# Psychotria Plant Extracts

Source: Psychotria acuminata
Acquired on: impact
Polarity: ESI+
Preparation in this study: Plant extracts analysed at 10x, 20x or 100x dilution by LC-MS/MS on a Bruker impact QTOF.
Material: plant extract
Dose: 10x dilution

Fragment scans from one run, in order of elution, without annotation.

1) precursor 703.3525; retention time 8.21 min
moz = np.array([144.080, 145.084, 166.085, 170.096, 171.094, 186.078, 241.051, 252.100, 265.091, 279.111, 281.130, 282.131, 290.126, 293.133, 302.109, 307.142, 309.157, 310.159, 319.144, 320.129, 332.178, 333.185, 334.145, 338.140, 350.152, 351.169, 352.155, 353.154, 363.170, 364.172, 381.180, 382.187, 383.184, 421.208, 700.328, 701.334])
I = np.array([100, 11, 11, 6, 6, 5, 5, 17, 7, 9, 19, 7, 6, 6, 6, 8, 25, 8, 6, 13, 9, 5, 12, 7, 6, 8, 29, 8, 35, 12, 48, 20, 8, 13, 7, 29])

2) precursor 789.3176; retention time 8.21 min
moz = np.array([96.078, 152.185, 168.081, 171.094, 172.046, 188.067, 193.121, 196.058, 214.087, 215.090, 220.110, 222.007, 222.093, 236.076, 237.076, 241.086, 242.116, 256.112, 268.098, 279.056, 281.138, 287.089, 295.113, 322.148, 347.186, 353.007, 360.200, 392.660, 393.137, 395.158, 396.164, 397.163, 437.190, 497.199, 725.966, 767.999])
I = np.array([8, 9, 12, 9, 8, 10, 9, 12, 24, 8, 8, 9, 8, 10, 10, 11, 8, 10, 12, 9, 8, 8, 9, 10, 8, 8, 9, 10, 9, 100, 17, 9, 8, 8, 8, 8])

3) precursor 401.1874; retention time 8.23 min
moz = np.array([108.975, 121.089, 134.058, 144.082, 146.063, 154.079, 155.078, 158.058, 160.081, 161.820, 169.079, 170.095, 171.102, 176.074, 178.080, 188.068, 191.058, 192.072, 201.000, 221.106, 222.844, 265.102, 271.117, 275.122, 287.085, 289.086, 293.102, 305.115, 310.150, 318.110, 329.130, 331.158, 359.905, 371.794, 396.181, 401.182])
I = np.array([6, 6, 7, 5, 6, 5, 6, 7, 6, 7, 7, 46, 11, 7, 7, 6, 6, 7, 7, 7, 7, 5, 6, 11, 6, 6, 6, 5, 6, 6, 6, 7, 6, 6, 7, 100])

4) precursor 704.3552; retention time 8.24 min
moz = np.array([108.863, 138.056, 143.077, 144.081, 145.083, 178.085, 181.090, 265.112, 281.132, 283.141, 290.179, 304.118, 309.161, 310.171, 313.149, 313.255, 321.161, 321.220, 322.136, 328.163, 332.175, 333.176, 350.160, 352.150, 353.162, 363.168, 364.185, 381.184, 419.204, 421.785, 422.210, 637.284, 653.081, 669.314, 701.331, 702.319])
I = np.array([20, 13, 25, 100, 24, 15, 16, 14, 21, 13, 15, 13, 23, 13, 15, 14, 26, 14, 17, 15, 79, 39, 17, 23, 14, 23, 22, 32, 27, 15, 14, 15, 14, 14, 35, 22])

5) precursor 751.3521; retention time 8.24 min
moz = np.array([144.077, 171.090, 172.094, 221.103, 222.112, 237.105, 238.102, 279.110, 281.126, 282.130, 283.142, 350.159, 401.185, 402.188, 403.188, 405.173, 747.324, 748.340, 749.329])
I = np.array([8, 8, 10, 4, 4, 8, 5, 5, 8, 7, 6, 4, 100, 22, 5, 6, 4, 13, 6])

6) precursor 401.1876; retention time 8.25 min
moz = np.array([98.967, 115.052, 143.089, 146.058, 155.073, 168.080, 169.085, 170.100, 171.101, 172.106, 188.068, 192.074, 200.069, 219.095, 221.110, 231.095, 252.057, 266.064, 269.314, 280.114, 281.122, 281.134, 281.142, 282.131, 293.129, 296.297, 301.095, 301.119, 305.977, 317.123, 321.965, 330.004, 331.133, 371.176, 399.297, 401.184])
I = np.array([7, 7, 6, 7, 11, 8, 7, 24, 22, 7, 7, 14, 7, 7, 8, 8, 6, 6, 7, 6, 10, 6, 15, 7, 8, 7, 7, 6, 6, 6, 9, 6, 13, 6, 6, 100])

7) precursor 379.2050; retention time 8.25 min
moz = np.array([128.060, 129.068, 143.085, 152.070, 154.068, 154.086, 155.074, 168.082, 169.086, 170.096, 171.100, 172.110, 178.088, 222.112, 347.179])
I = np.array([4, 5, 9, 4, 12, 26, 21, 16, 4, 100, 12, 6, 5, 11, 4])

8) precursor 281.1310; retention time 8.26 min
moz = np.array([115.057, 116.062, 138.028, 138.053, 143.073, 144.081, 152.057, 154.065, 155.071, 156.086, 157.053, 168.080, 169.081, 170.067, 179.084, 181.090, 183.063, 192.078, 197.969, 202.045, 204.075, 205.078, 206.085, 207.095, 208.118, 209.067, 219.089, 220.092, 221.106, 222.106, 223.111, 249.847, 264.088, 265.094, 279.113, 281.130])
I = np.array([8, 12, 9, 9, 13, 10, 11, 10, 9, 10, 11, 19, 8, 9, 8, 8, 10, 10, 9, 8, 9, 10, 24, 10, 9, 8, 16, 17, 100, 24, 9, 13, 14, 25, 16, 38])

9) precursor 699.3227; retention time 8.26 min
moz = np.array([144.081, 221.107, 265.134, 281.128, 282.132, 349.154, 419.195, 420.199, 421.200])
I = np.array([4, 5, 23, 45, 7, 12, 100, 27, 8])

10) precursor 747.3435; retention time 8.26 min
moz = np.array([144.081, 154.066, 171.092, 172.097, 197.105, 221.108, 222.108, 237.102, 239.114, 249.099, 250.102, 251.118, 267.109, 279.117, 281.128, 282.126, 283.143, 284.141, 311.138, 313.144, 349.151, 350.166, 401.184, 402.185, 409.189, 435.192, 436.197, 465.206, 466.186, 563.211, 563.241, 715.297, 716.312, 729.328, 745.316, 747.337])
I = np.array([17, 11, 85, 17, 9, 38, 9, 78, 22, 10, 9, 17, 8, 15, 83, 19, 28, 8, 15, 10, 8, 14, 100, 16, 9, 17, 12, 17, 9, 11, 28, 14, 13, 10, 15, 99])

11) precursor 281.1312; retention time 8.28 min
moz = np.array([104.048, 115.056, 127.060, 141.068, 142.062, 143.074, 144.080, 167.072, 168.083, 169.076, 178.068, 180.079, 181.091, 192.083, 193.084, 194.096, 204.081, 205.078, 206.084, 207.088, 219.090, 220.107, 221.108, 222.110, 249.102, 264.086, 265.094, 277.100, 279.112, 281.130])
I = np.array([5, 5, 5, 5, 5, 5, 8, 7, 4, 5, 4, 6, 5, 5, 5, 5, 6, 4, 16, 6, 6, 6, 100, 14, 8, 12, 8, 4, 5, 11])

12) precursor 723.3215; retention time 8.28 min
moz = np.array([281.129, 282.132, 303.111, 304.114, 373.152, 374.155])
I = np.array([76, 10, 43, 11, 100, 24])

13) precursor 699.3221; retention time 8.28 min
moz = np.array([144.082, 221.108, 265.132, 279.124, 281.127, 282.129, 289.099, 349.149, 350.162, 419.195, 420.198, 421.206, 699.318])
I = np.array([4, 7, 23, 5, 54, 17, 4, 14, 6, 100, 40, 7, 11])

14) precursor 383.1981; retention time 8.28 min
moz = np.array([138.058, 139.038, 144.080, 145.054, 154.064, 155.073, 156.079, 168.082, 170.095, 171.101, 180.079, 195.089, 205.081, 206.080, 207.091, 208.099, 218.963, 220.097, 221.108, 222.111, 223.119, 249.101, 250.102, 279.110, 280.112, 281.128, 282.123, 283.138, 319.140, 320.135, 351.168])
I = np.array([5, 9, 6, 4, 6, 7, 6, 14, 30, 4, 5, 6, 5, 8, 7, 6, 4, 5, 46, 25, 8, 22, 5, 11, 7, 100, 5, 4, 5, 5, 4])

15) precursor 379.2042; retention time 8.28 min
moz = np.array([105.070, 110.061, 116.051, 130.063, 139.035, 142.075, 143.090, 154.077, 155.071, 167.075, 168.086, 169.077, 169.896, 170.097, 171.100, 181.091, 205.212, 206.094, 211.066, 219.087, 220.069, 221.106, 223.123, 247.118, 249.096, 250.071, 253.101, 266.094, 279.169, 281.128, 282.135, 289.119, 302.108, 318.913, 340.110, 347.172])
I = np.array([10, 26, 10, 16, 10, 16, 35, 11, 46, 16, 31, 12, 12, 100, 12, 13, 10, 9, 10, 9, 9, 35, 10, 9, 21, 9, 11, 11, 11, 40, 11, 10, 11, 11, 12, 10])

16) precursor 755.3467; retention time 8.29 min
moz = np.array([279.117, 281.128, 282.130, 301.095, 303.110, 304.115, 321.116, 373.150, 374.158, 402.188, 405.177, 406.180, 407.184])
I = np.array([5, 63, 12, 9, 59, 20, 9, 15, 11, 6, 100, 18, 5])

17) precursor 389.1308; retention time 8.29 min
moz = np.array([99.009, 138.053, 141.072, 144.080, 145.088, 168.080, 170.093, 180.039, 194.121, 197.125, 221.106, 222.113, 247.281, 249.098, 255.040, 257.266, 260.073, 265.101, 266.081, 279.096, 280.701, 281.129, 282.029, 282.127, 283.125, 289.082, 289.139, 292.078, 296.071, 310.075, 317.053, 325.256, 337.070, 357.073, 375.123, 378.122])
I = np.array([7, 7, 6, 14, 10, 5, 6, 9, 6, 5, 27, 20, 6, 6, 6, 8, 5, 9, 6, 7, 7, 100, 7, 24, 6, 6, 6, 6, 7, 6, 6, 5, 11, 9, 9, 6])

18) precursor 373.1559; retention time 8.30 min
moz = np.array([144.081, 221.108, 222.111, 279.111, 281.129, 282.132, 303.111])
I = np.array([11, 47, 10, 6, 100, 11, 4])

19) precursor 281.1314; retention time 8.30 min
moz = np.array([143.079, 144.081, 153.066, 154.067, 167.071, 168.082, 180.079, 192.081, 204.083, 205.082, 206.084, 207.091, 219.092, 220.102, 221.108, 222.111, 249.102, 264.089, 265.098, 266.107, 279.114, 281.129])
I = np.array([5, 6, 4, 4, 8, 7, 5, 5, 8, 9, 16, 5, 5, 5, 100, 21, 5, 4, 5, 4, 16, 23])

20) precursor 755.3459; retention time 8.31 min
moz = np.array([120.032, 124.084, 144.081, 144.098, 146.061, 206.242, 208.100, 218.080, 221.115, 222.108, 255.711, 264.030, 268.724, 277.078, 281.128, 281.191, 282.133, 286.802, 287.088, 288.132, 303.109, 303.889, 321.081, 321.111, 328.888, 351.169, 373.149, 373.965, 401.181, 402.174, 403.221, 403.336, 405.179, 406.178, 567.239, 709.279])
I = np.array([10, 8, 14, 11, 9, 9, 10, 9, 7, 7, 7, 8, 9, 8, 55, 9, 19, 9, 10, 7, 87, 8, 8, 14, 8, 13, 31, 9, 17, 12, 8, 8, 100, 43, 9, 8])

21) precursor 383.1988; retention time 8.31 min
moz = np.array([98.021, 108.049, 109.102, 118.071, 127.994, 132.824, 141.046, 144.081, 154.069, 156.082, 166.063, 168.078, 170.098, 171.096, 188.101, 220.083, 221.105, 222.110, 223.028, 223.115, 241.877, 249.104, 250.101, 252.126, 266.096, 266.130, 279.116, 280.118, 281.128, 282.129, 284.132, 292.105, 307.019, 319.151, 362.067, 365.158])
I = np.array([9, 10, 9, 9, 8, 12, 11, 24, 9, 11, 10, 17, 57, 12, 12, 9, 57, 32, 9, 9, 11, 18, 9, 10, 9, 8, 43, 13, 100, 34, 9, 12, 10, 10, 14, 9])

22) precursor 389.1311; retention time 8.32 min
moz = np.array([117.067, 132.961, 144.081, 144.107, 151.117, 164.983, 170.086, 180.079, 190.992, 191.986, 194.099, 206.088, 209.983, 221.106, 222.108, 229.965, 232.053, 237.033, 244.827, 249.101, 259.134, 264.090, 265.103, 266.835, 279.109, 280.101, 280.131, 281.128, 282.133, 283.129, 291.147, 296.068, 323.074, 345.131, 375.094, 386.273])
I = np.array([9, 8, 22, 9, 9, 10, 9, 9, 8, 9, 8, 9, 8, 43, 11, 7, 8, 10, 8, 10, 7, 9, 13, 7, 10, 8, 7, 100, 35, 12, 8, 8, 9, 9, 8, 9])

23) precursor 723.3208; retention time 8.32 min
moz = np.array([281.129, 282.133, 303.111, 304.115, 321.122, 373.152, 374.155, 375.159])
I = np.array([100, 11, 31, 7, 9, 53, 17, 5])

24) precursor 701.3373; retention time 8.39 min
moz = np.array([139.061, 144.081, 145.084, 149.061, 158.106, 170.096, 171.095, 223.125, 238.079, 249.103, 251.117, 251.156, 279.113, 281.130, 282.125, 293.163, 293.204, 294.167, 314.323, 319.141, 321.148, 351.170, 352.172, 353.181, 377.190, 389.187, 390.178, 419.192, 421.208, 422.216, 424.231, 593.327, 701.336])
I = np.array([4, 22, 5, 4, 4, 34, 8, 6, 5, 5, 4, 5, 9, 73, 10, 8, 5, 5, 4, 11, 4, 100, 24, 5, 6, 6, 7, 7, 21, 6, 6, 7, 8])

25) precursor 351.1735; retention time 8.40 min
moz = np.array([117.069, 122.094, 141.075, 143.072, 144.081, 152.898, 155.064, 164.086, 167.071, 168.083, 168.808, 170.097, 194.089, 194.110, 198.090, 206.096, 207.094, 219.095, 221.109, 222.112, 223.117, 224.141, 235.131, 238.082, 240.869, 246.133, 249.098, 251.110, 264.086, 277.114, 279.110, 281.127, 282.126, 293.147, 298.999, 324.166])
I = np.array([14, 17, 14, 38, 100, 17, 26, 17, 25, 40, 15, 66, 22, 20, 19, 18, 15, 15, 79, 25, 24, 14, 23, 15, 17, 18, 17, 15, 19, 16, 23, 96, 31, 18, 15, 18])

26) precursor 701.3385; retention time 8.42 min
moz = np.array([144.081, 170.097, 171.096, 197.107, 222.094, 224.131, 250.084, 281.129, 282.114, 319.145, 351.171, 352.174, 389.183, 421.212, 701.342])
I = np.array([21, 29, 6, 9, 4, 8, 8, 36, 16, 11, 100, 21, 5, 8, 4])

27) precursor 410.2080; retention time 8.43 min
moz = np.array([103.056, 117.072, 126.061, 130.072, 143.071, 143.926, 144.082, 144.957, 145.084, 153.061, 165.047, 168.078, 181.068, 182.101, 191.072, 206.089, 211.136, 227.080, 228.089, 231.102, 233.084, 244.108, 261.111, 277.091, 285.093, 288.839, 289.067, 295.133, 308.126, 313.093, 321.259, 346.149, 360.181, 364.139, 381.146, 382.154])
I = np.array([9, 11, 15, 12, 35, 11, 100, 8, 17, 8, 12, 10, 10, 14, 10, 8, 11, 13, 9, 9, 9, 12, 8, 10, 9, 11, 13, 11, 8, 9, 8, 9, 9, 13, 15, 8])

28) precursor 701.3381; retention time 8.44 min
moz = np.array([130.065, 142.913, 144.080, 153.055, 170.096, 176.073, 197.109, 209.109, 221.105, 222.092, 223.115, 224.129, 250.087, 276.260, 279.109, 280.104, 281.125, 282.113, 283.110, 298.140, 307.152, 319.145, 320.142, 325.152, 349.151, 351.171, 352.174, 353.186, 421.218, 422.216, 423.242, 447.217, 541.336, 625.315, 699.355, 701.338])
I = np.array([4, 5, 14, 7, 20, 5, 6, 6, 8, 18, 9, 8, 21, 5, 10, 7, 38, 21, 7, 7, 6, 18, 5, 6, 7, 100, 32, 16, 11, 5, 4, 5, 5, 5, 8, 5])

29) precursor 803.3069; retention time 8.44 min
moz = np.array([103.056, 133.033, 143.072, 144.081, 145.086, 213.058, 249.137, 250.142, 295.087, 321.152, 322.175, 323.076, 349.154, 350.164, 351.160, 354.098, 355.082, 479.170, 511.170, 673.229, 674.224, 674.252, 803.310])
I = np.array([5, 6, 4, 100, 6, 5, 14, 12, 5, 4, 11, 13, 8, 15, 6, 5, 4, 5, 7, 6, 5, 4, 12])

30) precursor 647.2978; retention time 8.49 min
moz = np.array([143.082, 152.073, 154.084, 155.876, 158.097, 169.085, 176.075, 186.095, 190.083, 196.073, 220.100, 222.113, 223.116, 231.077, 244.094, 245.104, 293.125, 331.862, 403.161, 404.160, 417.178, 418.180, 419.183, 481.176, 482.178, 483.170, 485.181, 513.202, 514.199, 545.226, 583.235, 585.267, 615.269, 616.272, 626.542, 647.293])
I = np.array([6, 7, 15, 6, 8, 6, 5, 7, 6, 8, 6, 55, 13, 11, 36, 15, 7, 5, 7, 7, 100, 30, 6, 11, 8, 8, 6, 30, 6, 8, 12, 9, 57, 31, 6, 40])

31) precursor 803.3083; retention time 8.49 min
moz = np.array([143.072, 144.080, 145.082, 153.061, 154.067, 158.102, 161.021, 166.086, 169.940, 180.175, 184.090, 213.055, 216.092, 245.085, 249.136, 266.110, 281.129, 304.976, 317.133, 321.174, 323.081, 349.156, 350.159, 351.170, 352.178, 395.912, 411.160, 420.197, 498.138, 512.192, 529.209, 602.247, 673.225, 673.275, 674.241, 803.302])
I = np.array([10, 100, 11, 6, 6, 6, 11, 6, 6, 6, 6, 10, 6, 6, 10, 6, 9, 6, 8, 6, 13, 11, 17, 10, 7, 6, 7, 6, 10, 6, 6, 6, 11, 6, 8, 21])

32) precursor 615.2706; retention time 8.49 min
moz = np.array([104.990, 122.037, 140.051, 146.116, 154.091, 155.086, 156.074, 165.057, 185.124, 213.104, 216.095, 222.112, 223.121, 230.082, 244.097, 253.095, 333.146, 359.094, 359.166, 363.164, 401.181, 402.186, 411.152, 417.177, 418.181, 419.183, 433.167, 441.006, 441.215, 484.248, 491.223, 518.776, 529.250, 546.899, 583.228, 615.267])
I = np.array([9, 9, 9, 9, 20, 10, 10, 8, 10, 10, 9, 27, 9, 10, 9, 9, 10, 8, 10, 8, 34, 14, 8, 43, 27, 8, 9, 9, 8, 9, 9, 9, 9, 9, 13, 100])

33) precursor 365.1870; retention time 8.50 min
moz = np.array([118.144, 121.050, 130.065, 132.077, 142.065, 143.070, 144.080, 161.021, 167.081, 168.085, 175.001, 179.009, 190.129, 194.099, 221.109, 222.106, 223.100, 223.126, 234.077, 240.832, 252.092, 275.920, 279.117, 280.044, 281.011, 281.131, 282.131, 282.200, 283.137, 308.140, 311.057, 321.149, 321.209, 346.841, 347.093, 357.866])
I = np.array([11, 9, 11, 10, 16, 9, 11, 11, 12, 15, 10, 9, 10, 10, 30, 10, 10, 9, 14, 11, 9, 11, 12, 12, 12, 100, 26, 10, 21, 10, 10, 11, 11, 9, 17, 9])

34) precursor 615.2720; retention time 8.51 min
moz = np.array([136.034, 150.906, 152.077, 154.082, 155.089, 158.097, 165.108, 194.104, 202.084, 222.115, 223.118, 230.081, 244.102, 246.108, 276.141, 277.088, 290.237, 331.148, 335.194, 339.761, 346.152, 401.182, 402.188, 408.195, 411.185, 417.180, 419.189, 423.172, 481.214, 482.205, 483.213, 513.201, 552.218, 583.241, 584.240, 615.264])
I = np.array([8, 6, 7, 17, 6, 7, 7, 7, 7, 33, 11, 9, 7, 8, 7, 6, 7, 6, 7, 7, 7, 65, 30, 6, 7, 31, 11, 6, 21, 7, 10, 11, 7, 12, 8, 100])

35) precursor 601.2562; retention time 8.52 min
moz = np.array([120.045, 135.076, 144.081, 171.102, 183.117, 208.093, 218.951, 230.077, 243.999, 292.129, 300.121, 301.257, 309.178, 332.149, 352.722, 365.169, 371.164, 374.161, 378.138, 384.148, 402.188, 403.162, 404.166, 417.183, 427.176, 448.047, 449.157, 451.407, 481.169, 513.196, 531.216, 544.151, 560.122, 583.233, 599.237, 601.251])
I = np.array([11, 8, 7, 8, 8, 7, 8, 20, 9, 7, 7, 8, 9, 8, 9, 10, 7, 10, 8, 8, 14, 19, 9, 7, 8, 7, 10, 7, 14, 18, 12, 8, 7, 14, 8, 100])

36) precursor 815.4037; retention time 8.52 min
moz = np.array([117.022, 144.074, 161.001, 175.936, 226.945, 241.129, 249.093, 249.113, 267.104, 270.969, 276.095, 285.200, 296.057, 348.738, 352.154, 360.997, 387.169, 409.205, 419.193, 420.197, 421.214, 421.503, 463.008, 491.677, 497.209, 540.934, 565.812, 581.831, 599.076, 601.266, 603.175, 614.949, 615.244, 649.977, 714.929, 808.739])
I = np.array([9, 10, 8, 9, 8, 8, 11, 9, 10, 9, 11, 8, 9, 8, 10, 11, 14, 11, 100, 33, 15, 11, 13, 9, 8, 11, 11, 8, 11, 9, 8, 10, 11, 8, 9, 10])

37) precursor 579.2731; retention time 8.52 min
moz = np.array([127.084, 128.066, 138.058, 139.037, 140.069, 150.159, 154.086, 155.091, 157.083, 166.055, 168.085, 170.093, 174.085, 175.077, 179.067, 186.089, 190.088, 196.067, 203.127, 211.089, 213.066, 222.114, 224.114, 296.132, 302.115, 320.140, 321.066, 328.852, 338.133, 350.162, 352.153, 353.155, 370.159, 371.161, 491.192, 529.226])
I = np.array([14, 11, 10, 11, 29, 14, 100, 18, 11, 12, 10, 13, 11, 12, 11, 18, 16, 10, 11, 15, 12, 81, 19, 11, 10, 19, 12, 13, 10, 12, 20, 15, 18, 12, 11, 34])

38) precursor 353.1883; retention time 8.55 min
moz = np.array([105.002, 117.067, 130.074, 134.979, 144.079, 155.069, 163.048, 167.082, 170.096, 171.089, 184.105, 194.090, 195.076, 195.157, 203.834, 205.081, 206.081, 206.108, 207.095, 208.097, 219.093, 221.047, 221.107, 221.142, 222.102, 249.103, 255.114, 265.095, 274.985, 279.112, 281.008, 281.129, 282.128, 283.130, 290.882, 324.159])
I = np.array([5, 5, 6, 5, 13, 6, 6, 6, 13, 6, 5, 5, 5, 5, 5, 5, 5, 5, 9, 8, 6, 5, 50, 5, 8, 14, 5, 7, 6, 11, 5, 100, 14, 5, 6, 5])

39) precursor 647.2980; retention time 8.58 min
moz = np.array([118.062, 144.082, 145.086, 154.090, 156.092, 168.083, 208.110, 220.033, 222.113, 236.099, 244.095, 245.120, 263.148, 295.154, 332.144, 351.662, 352.162, 401.185, 401.428, 402.174, 416.732, 417.173, 418.178, 447.685, 453.183, 481.170, 513.188, 514.209, 528.838, 545.223, 546.224, 583.240, 615.262, 616.261, 617.280, 647.290])
I = np.array([15, 22, 20, 31, 14, 15, 15, 15, 35, 16, 23, 16, 15, 16, 18, 15, 21, 22, 15, 22, 18, 90, 24, 17, 22, 39, 22, 20, 17, 22, 22, 17, 60, 34, 23, 100])

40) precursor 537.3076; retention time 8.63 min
moz = np.array([135.026, 144.082, 153.056, 154.084, 155.997, 170.104, 203.049, 208.021, 209.064, 217.034, 220.964, 225.063, 260.093, 277.111, 301.106, 302.942, 303.143, 311.127, 313.100, 315.160, 320.151, 329.144, 348.679, 369.901, 372.800, 373.069, 382.671, 415.222, 421.197, 431.301, 457.245, 483.005, 487.894, 510.190, 511.886, 537.302])
I = np.array([7, 11, 5, 5, 4, 5, 6, 5, 4, 5, 5, 5, 6, 4, 4, 6, 5, 5, 5, 6, 6, 5, 5, 7, 5, 5, 5, 5, 4, 5, 5, 5, 6, 7, 5, 100])
